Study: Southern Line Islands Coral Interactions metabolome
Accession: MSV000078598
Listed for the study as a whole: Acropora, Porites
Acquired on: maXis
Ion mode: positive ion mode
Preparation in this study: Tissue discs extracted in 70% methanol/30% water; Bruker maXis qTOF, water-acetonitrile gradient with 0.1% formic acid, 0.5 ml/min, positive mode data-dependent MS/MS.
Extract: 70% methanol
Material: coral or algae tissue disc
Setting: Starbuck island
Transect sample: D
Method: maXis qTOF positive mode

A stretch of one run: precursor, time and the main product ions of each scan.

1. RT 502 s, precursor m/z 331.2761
strong (>30%): 95.0858 100.0735 109.0966 112.9046 129.0699 135.1039 141.0700 145.0982 155.0523 175.1074 189.0463 201.1351 203.1698 205.1919 247.2422 267.2184 270.1972 274.2528 311.0168 313.1980 316.2299 329.2085

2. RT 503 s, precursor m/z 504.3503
strong (>30%): 86.0202 109.0613 144.0977 153.0562 164.1436 175.1416 193.0800 234.1141 332.1750 350.2041 388.2374 389.2381 409.0552 414.3983 442.3367 444.3163 445.3097 459.3972 467.5557 501.3765 502.3087 502.3600

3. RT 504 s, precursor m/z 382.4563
strong (>30%): 95.0820 99.0586 111.1120 125.0941 137.0961 144.0524 149.1321 172.0029 184.0607 189.1586 191.1374 217.0772 227.1982 295.1947 296.1992 313.2059 317.1970 331.2149 342.2370 360.2527 371.2235 374.2708

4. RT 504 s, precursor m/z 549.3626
strong (>30%): 119.0863 137.0602 149.1297 174.0949 191.0989 197.1217 217.1236 266.1037 276.1582 313.2090 325.0866 336.1736 377.1901 385.3526 392.2402 437.2170 438.2691 459.3804 486.3680 490.4235 547.3588 547.3738

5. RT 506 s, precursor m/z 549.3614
strong (>30%): 143.1102 172.1124 181.0808 221.0894 223.0665 225.0759 227.1080 231.1632 235.1399 237.0773 253.1290 272.9062 273.1693 276.1525 295.2027 378.2003 378.2310 419.1978 420.2086 437.2092 524.4254 547.3792

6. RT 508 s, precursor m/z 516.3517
strong (>30%): 230.1150 248.1266 266.1367 344.1833 404.2039 456.3057
medium (5-30%): 119.0471 121.0633 175.1136 197.0991 202.1198 220.1325 249.1335 257.2513 261.1100 267.1399 322.1971 400.2420 401.2410 405.2145 430.6641 457.3176

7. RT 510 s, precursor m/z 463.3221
strong (>30%): 351.1752 461.2747 461.3559
medium (5-30%): 178.0694 181.0833 189.1609 190.1285 191.1049 194.0844 205.1945 221.1129 226.0921 232.1284 249.1796 295.1854 305.1194 333.1657 352.1898 353.1859 394.9996 419.3718 445.3677

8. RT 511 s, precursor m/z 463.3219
strong (>30%): 117.0663 139.0701 149.0957 150.1011 155.0549 163.1126 171.0541 175.1443 178.0992 206.9950 247.1703 250.1385 267.0916 281.1818 307.1713 320.2280 438.2191 461.1995 461.2715 461.2994 461.3406 461.3782

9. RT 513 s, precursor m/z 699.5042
strong (>30%): 108.0796 155.1020 157.1014 166.1234 177.1097 209.1224 221.1753 235.1601 259.1530 292.3342 309.7057 310.1472 317.2061 319.1498 319.2316 334.1660 336.1790 368.2921 430.9045 499.8038 555.3717 697.4344

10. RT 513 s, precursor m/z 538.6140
strong (>30%): 213.0708 236.1314 536.2780
medium (5-30%): 123.0810 150.0939 151.1467 211.9845 217.0950 231.1575 234.9251 237.0808 263.2156 286.3078 293.2129 309.1315 310.8451 339.2478 385.2239 395.4834 491.3763 535.2662 536.6069

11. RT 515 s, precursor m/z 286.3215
strong (>30%): 95.0876 96.9972 107.0810 109.0965 116.1055 117.0725 121.0993 129.0742 147.0827 148.0837 149.0906 149.1367 164.1588 179.0029 186.1835 197.1354 200.2031 215.1224 226.1610 240.2288 242.2506 284.2910

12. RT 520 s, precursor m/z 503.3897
strong (>30%): 145.1003 203.0531 205.1260 213.1011 219.1344 223.9096 231.0631 237.1445 246.1476 275.1661 284.1996 323.8454 345.1599 347.2471 398.2737 411.7439 471.2979 478.4153 485.3579 500.4300 501.3877 503.3958

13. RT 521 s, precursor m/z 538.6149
strong (>30%): 536.6083
medium (5-30%): 67.8930 139.0747 139.1545 169.0968 195.0646 195.1369 254.1356 263.2281 272.3278 281.0981 282.3250 286.3029 296.1507 351.6953 377.2567 401.2110 412.0877 424.2026 495.8240 507.7862 535.3342

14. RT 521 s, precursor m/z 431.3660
strong (>30%): 110.0967 158.9636 161.0549 165.0449 177.1571 211.1273 235.1536 238.9966 239.0920 247.1669 250.9456 252.1104 284.0993 285.2613 304.1817 349.2994 354.7177 375.3131 391.2510 429.2527 429.3183 429.3509

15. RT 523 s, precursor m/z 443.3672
strong (>30%): 107.0482 113.0582 115.1169 137.1358 160.0765 178.9553 191.1512 222.2840 227.1352 235.1264 271.9866 322.9084 331.2558 332.2818 341.0390 341.2412 346.0598 375.3189 395.3249 424.4380 427.2473 441.3507

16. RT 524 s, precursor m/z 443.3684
strong (>30%): 441.3549
medium (5-30%): 109.0966 124.1165 155.1068 164.9862 179.1097 181.1050 198.0533 200.1540 207.1009 209.1280 237.1051 253.0627 332.1873 350.7257 360.3178 363.2480 385.1937 387.3085 403.3150 405.1718 437.7690

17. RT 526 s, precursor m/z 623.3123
strong (>30%): 288.9240 545.2515 573.2510 605.2795 606.2807 607.2800 621.4220
medium (5-30%): 131.0834 135.0970 216.9235 222.1238 225.0612 237.0776 239.0892 285.1507 295.1655 335.1141 392.1929 410.4692 445.2721 546.2509 562.2478

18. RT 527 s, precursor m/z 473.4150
strong (>30%): 111.0819 121.1084 172.1085 189.0795 192.1130 206.0942 221.1492 243.2095 249.1061 255.1413 267.0627 273.2259 292.1507 308.6735 319.1110 359.2312 361.1551 362.1759 376.2570 404.2796 418.2083 442.2454

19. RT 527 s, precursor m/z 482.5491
strong (>30%): 107.0834 135.1203 139.0210 153.1526 177.1253 187.1086 226.1407 226.2605 239.0925 249.1051 250.1177 254.2818 255.2907 262.1352 329.2488 335.2566 439.3120 464.5196 466.5285 479.2754 480.2726 480.5215

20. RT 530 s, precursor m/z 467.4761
strong (>30%): 449.4456 450.4440
medium (5-30%): 97.1011 107.0831 140.1399 140.9681 149.1343 151.0761 162.9141 163.1453 164.1536 207.0547 210.1789 225.1952 240.2668 242.2888 254.2162 280.3043 406.4422 451.4311 465.2370 465.3175

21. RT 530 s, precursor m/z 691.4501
strong (>30%): 121.0664 137.0656 159.0880 239.0948 255.9518 264.0908 288.9186 291.2150 319.1526 320.1526 323.2584 327.2026 347.1968 357.2410 358.3062 359.3141 417.3485 605.7862 634.4288 649.2213 687.4778 689.5078

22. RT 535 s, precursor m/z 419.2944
strong (>30%): 97.0619 119.0839 130.0756 142.0549 161.0876 203.1695 207.1063 221.0686 261.1813 303.0925 307.0730 333.1987 335.2155 337.2045 337.2300 360.2456 373.2273 387.2649 392.2513 402.2942 417.2255 417.2997

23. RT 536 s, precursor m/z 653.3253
strong (>30%): 153.0503 197.0823 269.2130 566.2884 567.2855 592.3848 593.2780 594.2779 621.2732 651.4105
medium (5-30%): 207.1035 215.1400 218.1251 273.1494 293.1816 369.2392 371.1233 385.2427 565.2975 619.4122 621.3150 634.0613

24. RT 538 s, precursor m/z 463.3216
strong (>30%): 113.0587 193.0817 351.1750 352.1773 461.3157 461.3575
medium (5-30%): 135.0503 145.0595 150.1226 152.0603 184.1061 210.9505 241.1920 245.1243 293.1730 309.1725 321.1966 356.8759 357.3046 389.2553 401.2953 405.2590

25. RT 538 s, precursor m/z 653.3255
strong (>30%): 566.2915 567.2935 621.2652
medium (5-30%): 123.0806 177.1594 226.0709 233.1127 235.0946 237.1627 279.0816 309.2880 325.0929 379.2495 497.3178 551.2689 567.3447 568.3077 590.4065 591.3881 593.2543 595.3913 627.4543

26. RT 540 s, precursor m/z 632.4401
strong (>30%): 226.9525 233.0810 248.1376 327.1929 431.1107 629.4619 630.2739 630.4060 630.4808
medium (5-30%): 129.0744 158.9597 183.1383 269.2297 288.9171 375.2494 377.1874 443.4091 487.1935 588.5551 629.2700 630.3965 630.4257

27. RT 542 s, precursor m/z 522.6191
strong (>30%): 123.0345 150.0937 163.1099 187.1109 193.1900 194.1179 202.1554 223.0938 237.1510 281.2083 325.2587 326.2969 361.3196 407.2697 412.2617 450.2583 459.3801 464.5103 482.2547 519.3239 520.2815 520.3686

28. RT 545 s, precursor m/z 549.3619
strong (>30%): 57.0547 165.0605 179.1010 183.0635 190.9201 195.1037 207.0666 271.0093 287.1034 295.1928 369.3010 376.1976 378.1952 417.3331 485.3853 492.5484 546.3813 546.4652 546.5790 547.2787 547.3860 547.4395

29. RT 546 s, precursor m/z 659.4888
strong (>30%): 123.0833 137.0566 146.0902 157.1014 197.1134 220.9478 237.1084 269.1483 279.1930 305.2106 307.1540 320.1640 403.1835 428.2726 449.3007 580.4282 599.4404 600.3963 602.2070 653.8918 657.4055 657.4763

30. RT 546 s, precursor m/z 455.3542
strong (>30%): 153.0549
medium (5-30%): 95.0840 97.0700 107.0483 109.0676 125.0581 126.0562 135.0623 137.0543 152.9983 154.0571 171.0638 215.1813 227.1203 282.1507 283.1914 289.1813 323.1519 326.1895 413.2245 415.3352 419.7438

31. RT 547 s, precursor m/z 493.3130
strong (>30%): 97.1019 139.0419 149.1466 151.1492 205.0608 212.2394 225.0760 236.1627 279.1893 288.9069 289.1456 331.1868 360.2271 380.1735 390.3423 422.3163 424.3352 431.2824 433.3244 490.3248 491.3163 491.3994

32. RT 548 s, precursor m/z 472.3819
strong (>30%): 125.0588 153.0549 154.0547 171.0654 172.1162
medium (5-30%): 121.0994 135.0401 136.1121 137.1287 150.0912 177.0830 216.1193 227.9908 251.0845 283.1810 329.2192 361.1797 361.2592 362.2277 363.2442 419.2949 469.3637

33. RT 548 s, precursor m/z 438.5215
strong (>30%): 109.1000 111.1138 122.1047 137.1310 139.1099 149.0932 153.0390 177.1598 193.1292 203.1045 209.0877 212.2278 241.2791 242.2859 271.1697 301.1797 329.2518 360.2989 373.2432 377.2800 421.8992 435.2780

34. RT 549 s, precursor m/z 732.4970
strong (>30%): 115.0763 137.1031 138.0065 184.0714 227.1111 262.1218 277.1710 279.0829 293.1921 305.1581 310.3086 311.1396 321.1902 327.8988 383.2026 438.4855 448.2924 477.3224 637.4244 729.5323 729.5806 730.4642

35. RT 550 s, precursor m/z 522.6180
strong (>30%): 95.0841 110.1054 151.1476 169.0844 194.0851 199.1645 205.1154 207.1415 213.1950 267.2028 319.1006 323.1845 346.3235 350.2906 369.6881 389.3372 401.2361 407.2508 414.2616 433.2716 464.5215 475.3083

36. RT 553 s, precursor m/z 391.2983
strong (>30%): 149.0211 389.2448
medium (5-30%): 109.0994 123.0423 123.1202 149.1339 150.0220 153.0483 167.0305 175.0699 178.9891 179.1037 251.1246 277.1435 294.2109 331.2645 333.1589 347.1737 375.2055 389.3056 389.3819 389.4094

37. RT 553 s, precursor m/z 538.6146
strong (>30%): 495.2960 536.6080
medium (5-30%): 107.0457 150.1346 158.9647 162.1271 181.1204 206.1960 236.1295 277.1501 282.3091 283.3202 286.3114 400.1579 456.4780 474.3352 496.3004 497.3059 497.3568 520.5741 521.5834 535.8160

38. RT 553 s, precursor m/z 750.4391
strong (>30%): 709.3794 710.3845 711.3741 712.3808
medium (5-30%): 179.1383 211.2018 229.8027 233.1792 242.9351 277.1731 295.1060 363.2542 378.2845 379.1842 391.2822 439.5039 451.3639 507.8205 710.4779 717.4767 747.4816 747.5576

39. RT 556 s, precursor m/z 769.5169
strong (>30%): 122.9994 123.0789 156.0927 159.1086 172.1102 184.0728 191.1129 226.9472 295.1569 298.1620 307.2397 319.1927 360.3235 361.3239 380.2452 394.3739 402.1573 409.7566 474.3550 766.0112 767.4460 767.5363

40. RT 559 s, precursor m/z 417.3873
strong (>30%): 109.1068 137.0936 147.0416 149.0249 215.1399 219.1079 235.1326 255.1246 271.0973 319.1526 323.2155 333.1888 341.1854 343.1993 358.2273 359.2150 363.2475 389.2454 394.3038 397.1902 397.2854 415.2253

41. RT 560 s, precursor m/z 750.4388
strong (>30%): 413.2673 709.3807 710.3770 711.3737 712.3737
medium (5-30%): 137.1424 216.9183 279.1222 295.1509 297.2130 365.2110 413.3307 415.2708 417.3713 438.5022 486.3520 689.4717 709.5666 710.4608 713.3774 735.5674 747.4871

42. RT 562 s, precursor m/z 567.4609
strong (>30%): 248.1275 266.1377 460.2650 512.3691
medium (5-30%): 202.0848 202.1212 220.1304 221.1233 226.9524 233.1133 249.1288 267.1422 288.1225 299.1247 328.2379 378.2711 400.2396 414.1593 520.5848 564.3857 565.3640 565.4269

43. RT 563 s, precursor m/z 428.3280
strong (>30%): 109.0659 109.0992 150.1383 163.1463 167.0643 181.0897 195.9979 203.1083 226.9411 227.1871 247.1681 253.1936 261.1475 289.1586 296.1693 304.1867 324.3240 331.3114 373.3102 412.2312 412.3807 419.2112

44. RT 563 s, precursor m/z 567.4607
strong (>30%): 202.1216 226.9487 248.1283 266.1363
medium (5-30%): 107.0857 122.0700 149.1376 203.1054 222.1305 235.1294 236.2426 267.1187 267.1870 414.1713 417.1761 460.2692 512.3721 512.3807 520.5801 564.3798 565.3495 565.3625

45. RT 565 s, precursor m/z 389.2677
strong (>30%): 113.0550 123.0591 131.0950 145.0146 149.0231 149.1300 165.0889 173.1668 181.0786 193.0763 207.0298 207.0956 237.1393 261.1469 273.1602 274.1875 275.1276 275.1970 277.1783 319.2285 335.1876 387.2452

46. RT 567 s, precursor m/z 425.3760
strong (>30%): 56.9103 57.0395 109.0611 115.0740 123.1138 137.0926 141.0200 160.1189 161.0951 165.0575 175.1044 183.1837 203.1868 217.1618 233.2161 235.2418 237.1107 289.1771 299.1757 333.1704 377.9949 423.2536

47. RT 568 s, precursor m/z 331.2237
strong (>30%): 91.0517 108.0822 110.1028 123.0785 190.0845 190.1367 193.0839 233.2253 236.8748 265.1721 271.1529 272.2552 275.1694 276.1574 279.1556 288.1795 317.6679 329.1862
medium (5-30%): 310.8898 329.3306

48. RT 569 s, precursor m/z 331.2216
strong (>30%): 147.0769 147.1137 154.9898 163.0738 168.0935 171.7908 179.9624 184.0599 191.1339 192.1257 201.1202 207.1058 240.2652 259.1197 273.2112 308.7102 329.1386 329.1925

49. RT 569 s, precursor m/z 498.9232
strong (>30%): 158.9712 226.9505
medium (5-30%): 109.0650 123.0429 125.1314 153.0901 164.0818 227.9569 254.1775 289.1190 296.8730 333.2498 341.1699 363.1670 381.3294 401.2615 417.3790 441.2306 496.2615 496.3190 497.2276 497.4007

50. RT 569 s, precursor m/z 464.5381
strong (>30%): 132.0828 139.0789 149.1352 155.1087 193.0783 214.2499 223.0285 223.0939 223.2277 242.2919 249.1917 259.1710 291.2326 293.1297 299.2405 333.1953 349.2462 375.2710 404.2894 414.8304 418.3647 462.3593

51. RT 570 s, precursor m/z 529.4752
strong (>30%): 149.1415 151.0802 179.1093 189.0459 196.0608 216.9223 219.1373 247.1760 261.1683 263.1244 278.7832 281.1344 311.1812 317.2034 336.2109 416.2877 465.2809 526.9300 527.2708 527.3291 527.4083 527.4299

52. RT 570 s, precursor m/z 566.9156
strong (>30%): 158.9633 226.9499 271.2616 520.5745 564.3304 564.3841
medium (5-30%): 123.1138 142.1877 143.1053 149.1352 215.1071 220.9294 226.9817 233.1827 253.0663 267.1268 273.2643 278.1920 294.9425 521.5729 563.3678 564.6382

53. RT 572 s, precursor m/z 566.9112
strong (>30%): 119.0951 226.9510 267.2709 324.3876 362.9251 430.9225 458.7924 524.3321 525.3082 562.7983 563.3765 564.2804 564.3796 564.4382
medium (5-30%): 79.9954 157.0890 193.1904 229.1768 311.2560 476.4207 531.3776 565.3925

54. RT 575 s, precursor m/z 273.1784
strong (>30%): 123.0720 140.9919 179.1335
medium (5-30%): 86.9846

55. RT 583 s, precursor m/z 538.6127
strong (>30%): 282.3151 536.5862 536.5935
medium (5-30%): 123.0806 139.1132 166.0947 209.0757 210.0322 215.7824 283.3200 301.0961 311.1985 323.3439 353.2417 384.2201 451.5421 492.5456 493.5509 510.9701 520.5781 536.6661 536.8123

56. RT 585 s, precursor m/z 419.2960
strong (>30%): 85.9978 108.0884 122.0568 123.0431 139.0733 171.0667 225.1173 281.1210 293.1418 293.1676 294.1329 305.1992 313.1997 331.3093 359.2675 361.2206 373.2732 383.0070 416.4217 417.2408 417.3054 417.3600

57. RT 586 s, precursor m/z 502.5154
strong (>30%): 123.0409 174.9832 193.0790 220.1017 250.8853 257.1152 261.1297 346.2774 372.2533 390.2650 393.2108 403.2302 415.3516 419.3063 437.2268 444.3515 457.2767 485.3971 499.3223 500.3449 500.4104 500.4962

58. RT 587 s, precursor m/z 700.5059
strong (>30%): 226.9513 320.1461
medium (5-30%): 123.0364 158.9627 209.2598 227.9545 262.2440 278.8926 280.1971 298.1846 362.9272 381.1509 438.2745 451.2289 466.5303 513.3030 629.4226 641.5077 694.6990 697.5708 698.5172 698.5597

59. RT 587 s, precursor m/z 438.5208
strong (>30%): 90.9073 109.1046 123.0408 130.1730 153.0927 159.0074 161.1277 175.1437 177.0904 198.1815 215.1570 228.0923 242.2811 251.1184 293.1299 293.1707 325.1249 329.1641 341.2473 371.1838 373.2613 380.2654

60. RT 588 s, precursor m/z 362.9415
strong (>30%): 158.9615 361.1649 361.2308 361.2672
medium (5-30%): 84.9672 90.9745 149.0222 159.1656 186.9988 193.0816 195.0947 205.1171 210.2283 220.0867 273.1686 274.1563 295.1541 303.1855 319.1521 360.2614 360.2903 361.3240

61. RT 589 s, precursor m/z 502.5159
strong (>30%): 109.0964 124.1008 133.0846 136.0886 157.0860 209.0874 235.0893 237.1476 263.1180 315.1154 323.1510 390.2620 391.2624 404.3463 417.2915 434.2813 434.4348 463.0255 499.4866 500.4072 500.5138 502.5103

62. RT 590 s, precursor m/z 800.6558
strong (>30%): 139.0511 158.9650 215.1252 226.9500 227.0568 277.1739 291.1165 303.1652 305.1705 321.1754 335.2155 390.2552 399.2715 415.3585 466.5315 475.2600 519.3687 532.9921 611.7872 620.9832 797.5294 798.5610

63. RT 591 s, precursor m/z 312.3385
strong (>30%): 97.0992 98.1059 112.1148 126.1267 139.1567 147.1116 154.0969 177.1251 181.0886 211.1329 253.1035 267.1952
medium (5-30%): 224.1420 227.1048 271.2742
